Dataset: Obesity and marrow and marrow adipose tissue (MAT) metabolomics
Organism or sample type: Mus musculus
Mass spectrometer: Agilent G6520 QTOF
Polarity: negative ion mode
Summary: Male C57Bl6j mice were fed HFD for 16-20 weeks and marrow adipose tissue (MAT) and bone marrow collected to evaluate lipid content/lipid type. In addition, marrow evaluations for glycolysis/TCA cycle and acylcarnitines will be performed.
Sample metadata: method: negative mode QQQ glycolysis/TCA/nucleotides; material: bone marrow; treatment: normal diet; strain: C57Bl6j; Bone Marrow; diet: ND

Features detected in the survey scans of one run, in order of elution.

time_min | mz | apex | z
12.18 | 691.071 | 1.3e3 | 1
12.18 | 716.980 | 1.1e3 | -
12.19 | 538.008 | 4.9e3 | 1
12.19 | 715.011 | 2.4e3 | 1
12.19 | 730.985 | 2.2e3 | 1
12.19 | 517.995 | 2.1e3 | 1
12.19 | 494.042 | 2.1e3 | -
12.19 | 362.007 | 1.9e3 | -
12.19 | 657.030 | 1.7e3 | 1
12.19 | 707.044 | 1.6e3 | -
12.19 | 597.951 | 1.5e3 | -
12.21 | 548.106 | 2.2e3 | 1
12.21 | 539.977 | 1.9e3 | -
12.21 | 694.995 | 1.6e3 | -
12.21 | 959.526 | 1.2e3 | -
12.21 | 575.956 | 1.0e3 | -
12.23 | 251.989 | 4.0e3 | -
12.23 | 169.987 | 3.8e3 | -
12.23 | 362.978 | 3.7e3 | -
12.23 | 406.949 | 1.2e3 | -
12.23 | 687.023 | 1.0e3 | -
12.24 | 229.944 | 1.7e3 | -
12.24 | 340.026 | 1.5e3 | -
12.24 | 319.041 | 1.4e3 | -
12.24 | 744.999 | 1.4e3 | -
12.24 | 275.952 | 1.0e3 | -
12.26 | 227.947 | 4.0e3 | -
12.26 | 723.019 | 1.1e3 | -
12.28 | 553.985 | 2.4e3 | -
12.28 | 611.953 | 1.8e3 | -
12.28 | 303.235 | 1.7e3 | -
12.29 | 418.967 | 4.4e3 | 1
12.29 | 476.928 | 1.6e3 | -
12.29 | 134.896 | 1.4e3 | -
12.29 | 114.052 | 1.3e3 | -
12.31 | 376.982 | 5.2e3 | -
12.31 | 609.984 | 1.9e3 | -
12.33 | 552.024 | 3.0e3 | -
12.33 | 627.945 | 1.1e3 | -
12.33 | 436.939 | 1.1e3 | -
